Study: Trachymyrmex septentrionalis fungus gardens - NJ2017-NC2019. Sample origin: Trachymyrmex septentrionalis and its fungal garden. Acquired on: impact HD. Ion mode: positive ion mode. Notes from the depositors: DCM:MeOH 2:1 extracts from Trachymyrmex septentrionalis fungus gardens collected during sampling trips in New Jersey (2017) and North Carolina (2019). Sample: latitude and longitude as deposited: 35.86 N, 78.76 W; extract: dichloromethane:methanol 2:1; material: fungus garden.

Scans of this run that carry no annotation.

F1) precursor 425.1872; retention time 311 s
mass/charge	Int.
425.1870	32
217.0614	20
216.0563	100
213.0683	5
203.0482	9
201.0309	12
176.0204	7

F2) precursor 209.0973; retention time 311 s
mass/charge	Int.
194.0721	53
181.0628	78
179.0479	71
178.0748	66
168.0546	30
166.0381	40
165.0295	26
163.0513	77
153.0289	43
151.0494	100
149.0335	31
148.0245	41
147.0543	49
147.0173	50
138.0366	14
137.0320	29
136.0252	21
135.0520	52
132.9985	23
131.0210	25
121.0343	50
119.0200	67
117.0385	18
115.0235	15
107.0170	69
105.0381	24
103.0196	18
91.0195	50

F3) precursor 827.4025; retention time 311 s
mass/charge	Int.
426.1912	25
425.1866	100
350.2281	7
349.2262	18
313.2626	7
217.0623	7
216.0573	17
209.0962	6
184.0528	20

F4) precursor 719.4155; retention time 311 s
mass/charge	Int.
427.1972	4
426.1895	24
425.1861	100
419.1739	5
395.1726	7
349.2263	15
319.2103	5
318.2010	7
317.1979	38
217.0614	4
216.0567	18
209.0976	9
184.0499	5

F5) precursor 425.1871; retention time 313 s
mass/charge	Int.
425.1854	25
423.2826	7
349.1470	6
227.1327	6
217.1374	8
217.1092	7
217.0601	7
216.0556	100
215.1580	7
209.1164	6
203.1572	6
201.0307	16
199.1231	6
189.1450	10
176.0225	9
161.1054	6
159.0927	6
157.0745	6
149.1046	7
147.0904	10
147.0554	6
146.9550	8
145.0727	15
123.0902	6
121.0717	10
114.0955	13
95.0517	11
81.0333	7

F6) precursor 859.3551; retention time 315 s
mass/charge	Int.
859.3560	100
855.4898	3
609.2563	3
608.2559	10
607.2488	25
499.3659	3
497.2852	3
399.1310	3
209.0961	11
193.0683	6
185.0549	4
184.0513	65

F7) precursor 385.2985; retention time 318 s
mass/charge	Int.
257.2563	6
256.2483	10
225.0244	11
165.0292	4
147.0487	20
131.0248	9
130.0217	100
129.0370	13
109.0667	4
101.0376	7
95.0500	6
84.0078	11

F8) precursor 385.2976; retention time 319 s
mass/charge	Int.
256.2476	9
225.0249	15
207.0138	5
193.0656	7
148.0349	4
147.0490	23
130.0210	100
129.0375	10
101.0392	4
95.0528	6
84.0079	21

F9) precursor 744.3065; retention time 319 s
mass/charge	Int.
744.3048	55
741.5135	7
741.3972	6
741.3181	11
593.2666	13
592.2662	53
591.2593	50
575.4909	10
573.4852	11
560.2361	13
559.2333	23
533.2429	6
531.2363	14
523.3591	13
522.2509	11
521.2463	37
520.2460	100
519.2383	13
515.2311	7
506.2262	11
505.2166	21
493.2505	15
492.2526	53
461.2262	26
460.2223	45
427.1978	7
411.3532	7
209.0986	6

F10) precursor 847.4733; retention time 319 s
mass/charge	Int.
847.4703	100
845.4884	6
844.4791	4
812.5635	2
659.3610	4
591.2244	8
537.2958	3
505.2811	2
465.2600	2
409.1785	2
385.1672	3
365.2248	2
337.2217	3
319.1367	2
314.2629	4
313.2622	7
299.1907	2
291.1469	2
281.0847	3
265.1626	2
245.1178	2
209.0988	3
193.0677	4
185.0549	3
184.0506	51
161.0696	3
119.0555	2
93.0380	2

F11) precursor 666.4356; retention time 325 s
mass/charge	Int.
666.4333	11
663.4011	4
209.0951	4
185.0538	7
184.0508	100

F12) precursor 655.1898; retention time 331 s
mass/charge	Int.
655.1901	24
653.4188	4
653.2912	6
652.2892	4
629.1561	4
628.1487	14
627.1933	6
626.1498	15
621.3936	9
599.1661	23
598.1689	28
597.1661	54
596.1711	37
595.1679	100
554.1603	4
524.1426	4
523.1407	5
522.1346	5
497.1483	7
495.1459	7
495.0995	6
493.1056	5
184.0500	17

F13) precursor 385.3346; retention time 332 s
mass/charge	Int.
385.3329	14
325.3036	9
311.2948	24
310.2980	67
294.2685	5
293.2771	6
292.2868	41
282.3017	7
269.2891	13
268.2849	100
149.1059	9
137.1033	5
123.0869	9
121.0715	9
111.0851	9
109.0698	9
107.0533	10
103.0182	10
101.0376	5
97.0676	9
97.0312	9
96.0464	5
95.0506	13
93.0359	4
85.0031	6
83.0489	7
81.0328	5
60.0047	6

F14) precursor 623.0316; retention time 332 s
mass/charge	Int.
623.0314	100
607.2562	5
605.2374	10
573.2122	5
558.0148	26
546.2173	4
545.2154	9
541.0071	9
540.0037	84
478.9854	4
477.9853	30
475.9891	20
457.9794	6
455.9818	16
415.9665	10
413.9715	12
393.9625	17
353.9466	5
351.9491	8
331.9434	9
290.9152	4
289.9303	6
125.9623	4

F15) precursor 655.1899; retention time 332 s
mass/charge	Int.
655.1918	24
653.4461	9
652.4142	5
629.1569	5
628.1517	10
627.1652	9
626.1520	21
621.2372	4
600.1658	6
599.1620	27
598.1668	27
597.1676	66
596.1708	36
595.1669	100
550.2582	7
525.1343	4
523.1410	8
522.1325	9
507.1061	5
497.1431	8
495.1504	4
495.0953	5
493.0994	5
385.3274	4
313.2612	6
184.0524	18

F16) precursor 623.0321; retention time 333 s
mass/charge	Int.
623.0318	100
558.0153	27
541.0046	9
540.0040	85
477.9851	35
475.9895	18
457.9786	4
455.9825	17
415.9666	13
413.9690	13
393.9628	18
353.9466	4
351.9511	8
331.9419	12
329.9477	4
290.9141	4
289.9294	6
269.9221	4
147.0173	4

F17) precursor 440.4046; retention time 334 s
mass/charge	Int.
440.4047	49
423.3183	5
342.3151	4
341.3157	31
340.3101	100
300.2785	18
284.2540	16
283.2492	67
147.0907	5
133.0734	5
123.0860	6
109.0697	6
102.0588	15

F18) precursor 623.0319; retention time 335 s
mass/charge	Int.
623.0319	100
606.2429	7
605.2392	18
573.2112	9
558.0145	31
546.2216	7
545.2160	19
541.0052	10
540.0034	100
477.9853	42
475.9903	22
457.9776	6
455.9828	21
415.9646	15
413.9712	13
395.9575	4
393.9624	21
353.9456	4
352.9354	4
351.9500	11
333.9375	5
331.9438	13
329.9480	5
290.9148	4
289.9278	8
287.9335	4
269.9217	5
147.0184	4

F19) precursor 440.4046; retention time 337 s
mass/charge	Int.
440.4030	42
341.3145	30
340.3101	100
300.2769	17
284.2513	13
283.2492	73
203.1588	6
201.1408	5
175.1251	6
173.1075	9
173.0714	4
161.0714	5
159.0909	7
157.0757	4
147.0889	7
137.1024	4
135.0900	12
133.0743	6
123.0871	5
121.0701	7
119.0548	6
109.0692	7
107.0526	6
105.0382	6
102.0581	10
95.0502	6
93.0352	6
85.0290	5

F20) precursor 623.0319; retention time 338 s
mass/charge	Int.
623.0322	100
606.2422	10
605.2395	26
574.2164	5
573.2131	12
558.0148	34
546.2195	10
545.2162	23
541.0073	10
540.0038	90
529.2203	4
499.2085	4
478.9850	5
477.9851	40
475.9892	23
457.9771	6
455.9830	19
415.9654	14
413.9712	15
393.9627	25
373.9562	5
353.9461	5
351.9500	8
331.9429	13
329.9468	4
289.9301	7
269.9218	5
147.0184	5

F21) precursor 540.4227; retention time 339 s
mass/charge	Int.
540.4227	24
366.3265	5
342.3193	6
341.3141	25
340.3105	100
284.2538	8
283.2507	24
123.0864	18
102.0579	5

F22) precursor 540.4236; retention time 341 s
mass/charge	Int.
540.4207	28
366.3268	7
342.3215	4
341.3131	29
340.3100	100
284.2513	11
283.2487	46
123.0862	16
102.0587	11

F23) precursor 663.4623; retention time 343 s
mass/charge	Int.
663.4648	100
661.4562	4
661.4133	4
661.3707	5
660.4321	3
591.4253	3
573.4178	8
489.3532	3
483.3625	3
431.3121	6
313.2624	7
279.2223	3
227.1101	4
216.0574	2
209.1010	2
193.0646	2
189.0928	3
185.0553	5
184.0501	52
171.0786	3
157.0630	2
149.0712	2
147.0896	2
125.0648	3
121.0703	2
107.0533	2

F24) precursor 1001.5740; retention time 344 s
mass/charge	Int.
1001.5709	70
999.5705	4
998.5573	4
983.5588	11
969.5782	5
968.5676	13
967.5646	23
956.5346	9
955.5343	23
937.5208	7
898.5221	11
897.5235	22
845.4824	12
844.4781	46
843.4766	100
831.4677	5
750.3689	4
731.3889	8
659.3586	12
629.2410	5
553.2160	6
547.2355	10
535.1632	6
463.1354	5
363.0853	7
347.0837	11
319.0854	5
262.1620	5

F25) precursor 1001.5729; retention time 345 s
mass/charge	Int.
1001.5698	79
999.5919	10
983.5511	5
969.5725	5
968.5673	14
967.5653	33
957.5508	4
956.5346	19
955.5319	34
938.5308	5
937.5323	9
898.5269	10
897.5256	12
845.4879	13
844.4800	38
843.4753	100
831.4754	8
660.3698	5
659.3652	14
608.2663	5
607.2487	4
553.2132	6
547.2305	7
535.1634	5
463.1390	5
363.0788	11
347.0826	4
313.2620	5

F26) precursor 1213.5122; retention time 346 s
mass/charge	Int.
609.2641	12
608.2574	38
607.2546	100

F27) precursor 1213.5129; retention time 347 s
mass/charge	Int.
610.2712	6
609.2667	18
608.2574	47
607.2555	100

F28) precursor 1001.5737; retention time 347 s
mass/charge	Int.
1001.5758	99
999.5901	45
984.5684	6
983.5655	7
969.5696	6
968.5689	21
967.5651	50
957.5409	9
956.5289	15
955.5320	28
938.5325	6
937.5099	11
897.5257	7
883.5151	8
857.5015	8
845.4759	12
844.4797	52
843.4788	100
731.3990	8
660.3658	5
659.3657	15
607.2469	6
547.2411	5
515.3306	5
363.0772	8
347.0826	7
193.0643	5
184.0500	7

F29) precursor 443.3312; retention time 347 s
mass/charge	Int.
443.3287	100
441.3852	11
441.3340	2
440.3840	14
423.3083	2
239.1594	2
223.1271	2
213.1456	2
201.1428	3
191.1575	3
189.1405	2
175.1258	3
173.1090	2
161.1081	3
159.0908	3
155.0804	2
151.0479	4
149.1062	2
149.0333	2
147.0919	2
145.0731	3
135.0904	2
133.0716	3
131.0559	2
121.0712	3
109.0696	3
107.0533	2
95.0511	3

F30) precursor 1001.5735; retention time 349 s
mass/charge	Int.
1001.5757	100
999.5944	43
983.5566	11
969.5797	14
968.5718	30
967.5640	65
956.5244	12
955.5365	13
951.5773	7
937.5123	9
915.4942	6
897.5162	8
884.5201	6
883.5010	18
857.5007	9
844.4882	12
843.4784	49
831.4749	10
787.4482	6
745.3972	6
731.3835	10
659.3616	18
607.2517	12
535.1625	6
363.0767	10
347.0836	7
313.2643	8
184.0502	7

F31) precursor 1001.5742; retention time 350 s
mass/charge	Int.
1001.5760	100
999.5952	34
984.5734	6
983.5588	9
969.5691	10
968.5682	23
967.5695	47
955.5308	10
916.4924	6
897.5238	6
885.5060	9
884.5121	23
883.5066	26
871.5014	6
858.5012	12
857.4937	16
845.4728	6
844.4814	19
843.4776	31
842.4943	9
841.4959	17
831.4749	9
732.3986	7
660.3705	6
659.3718	15
535.1670	6
405.1301	6
363.0832	6

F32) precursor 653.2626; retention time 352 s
mass/charge	Int.
653.2620	100
651.4133	11
651.2762	13
650.4401	11
636.2537	12
635.2447	20
623.2465	8
622.2502	8
621.2445	19
603.2216	8
595.2536	12
594.2426	20
593.2311	13
592.2308	7
591.2228	13
580.2259	28
579.2209	71
576.2350	8
575.2263	26
536.2349	14
535.2355	19
517.2150	9
494.2238	12
491.2060	9
490.1960	17
479.2043	9
209.0958	19
184.0519	14

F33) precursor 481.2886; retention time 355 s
mass/charge	Int.
481.2882	100
383.3206	3
373.2230	2
356.2186	11
355.2142	44
168.0415	2

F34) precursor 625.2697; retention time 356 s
mass/charge	Int.
625.2664	33
623.0319	28
622.0289	100
581.2747	4
566.2487	8
565.2424	12
558.0153	4
540.0040	14
539.2586	6
538.2548	17
521.2515	6
477.9855	6
466.2305	4

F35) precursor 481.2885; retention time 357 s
mass/charge	Int.
481.2882	100
479.3423	2
479.3070	4
383.3210	4
373.2261	3
356.2183	11
355.2150	52

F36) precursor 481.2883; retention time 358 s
mass/charge	Int.
481.2891	100
383.3213	2
373.2252	2
356.2195	11
355.2154	50
168.0428	5
140.0431	2

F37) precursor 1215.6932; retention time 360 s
mass/charge	Int.
631.2511	4
627.2699	7
626.2672	42
625.2664	100
623.2578	7
611.2781	5
610.2763	35
609.2701	97
607.2574	5
591.2647	4

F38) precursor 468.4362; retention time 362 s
mass/charge	Int.
468.4362	52
369.3469	30
368.3430	100
328.3099	14
312.2858	16
311.2820	57
123.0868	4
102.0580	15

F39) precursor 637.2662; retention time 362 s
mass/charge	Int.
637.2677	62
635.4136	15
635.2868	29
634.4345	13
622.2727	32
621.2704	100
620.2576	21
619.2576	30
607.2588	7
604.2630	12
603.2594	41
590.2489	13
589.2422	37
588.2317	7
587.2258	17
580.2637	7
579.2590	9
577.2441	10
575.2544	7
571.2291	9
562.2540	20
561.2469	53
560.2335	29
559.2308	73
547.2270	7
543.2365	12
529.2214	8
209.0977	7

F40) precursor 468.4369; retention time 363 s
mass/charge	Int.
468.4357	53
370.3481	4
369.3463	28
368.3431	100
329.3148	5
328.3096	13
312.2850	15
311.2822	68
102.0582	14

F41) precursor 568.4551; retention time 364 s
mass/charge	Int.
568.4566	28
394.3575	6
370.3514	4
369.3466	26
368.3435	100
312.2834	7
311.2824	28
123.0871	16
102.0582	7

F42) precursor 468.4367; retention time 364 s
mass/charge	Int.
468.4360	46
369.3469	33
368.3434	100
328.3095	16
312.2859	19
311.2818	77
123.0873	7
102.0583	14

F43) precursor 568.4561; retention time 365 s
mass/charge	Int.
568.4562	28
394.3601	5
369.3461	26
368.3430	100
312.2853	7
311.2817	30
123.0871	17
102.0584	8

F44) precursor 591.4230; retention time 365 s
mass/charge	Int.
565.2787	5
564.2365	6
535.2587	5
534.2551	34
533.2527	100
505.2196	10
492.2488	4
461.2270	11
460.2205	9
447.2126	4

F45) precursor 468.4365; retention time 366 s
mass/charge	Int.
468.4364	55
370.3533	5
369.3456	25
368.3436	100
328.3098	12
312.2858	15
311.2821	67
102.0581	11

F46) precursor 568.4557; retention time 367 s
mass/charge	Int.
568.4546	33
394.3592	5
369.3464	26
368.3430	100
312.2856	6
311.2823	29
123.0869	16
102.0578	9

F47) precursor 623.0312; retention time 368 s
mass/charge	Int.
623.0312	100
593.2659	4
592.2604	15
591.2587	48
573.2133	5
560.2366	8
559.2331	22
558.0139	30
550.2515	8
549.2469	20
541.0078	12
540.0034	85
537.2429	5
536.2402	12
532.2403	10
531.2363	23
515.2414	6
477.9845	35
475.9891	18
457.9799	5
455.9821	17
415.9654	14
413.9690	12
395.9575	4
393.9623	16
351.9506	7
331.9433	10
289.9288	6

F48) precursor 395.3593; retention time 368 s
mass/charge	Int.
395.3591	79
393.3482	14
255.1947	15
213.1420	33
199.1274	24
187.1263	14
173.1101	20
163.1246	15
161.1074	21
160.0943	17
159.0910	100
157.0754	34
147.0897	66
146.0780	20
145.0737	88
137.1035	11
135.0894	14
133.0723	46
131.0562	29
121.0703	12
117.0404	16
109.0691	23
107.0547	16
105.0365	33
95.0510	20
93.0354	13
91.0199	13
81.0324	12

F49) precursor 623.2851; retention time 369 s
mass/charge	Int.
623.2853	100
621.2715	12
593.2681	5
592.2637	20
591.2603	47
561.2463	5
560.2366	10
559.2333	23
558.0150	25
550.2510	10
549.2481	28
545.2524	8
541.0069	9
540.0046	74
536.2391	11
532.2394	10
531.2366	29
515.2403	9
485.2300	6
477.9846	28
475.9894	17
455.9825	14
415.9653	10
413.9694	10
393.9633	17
351.9503	5
331.9426	9
289.9301	5

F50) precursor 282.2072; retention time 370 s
mass/charge	Int.
282.2078	100
211.1154	14
210.1082	10
135.0717	8
134.0681	78

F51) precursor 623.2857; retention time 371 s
mass/charge	Int.
623.2858	100
621.2711	35
593.2703	9
592.2628	19
591.2590	49
562.2510	6
561.2462	15
560.2359	10
559.2327	24
558.0154	24
550.2525	9
549.2493	24
541.0081	10
540.0045	76
536.2379	5
533.2504	6
532.2406	12
531.2372	28
515.2429	7
485.2297	6
477.9848	29
475.9899	14
455.9829	13
415.9654	10
413.9700	9
393.9617	15
351.9510	6
331.9423	8
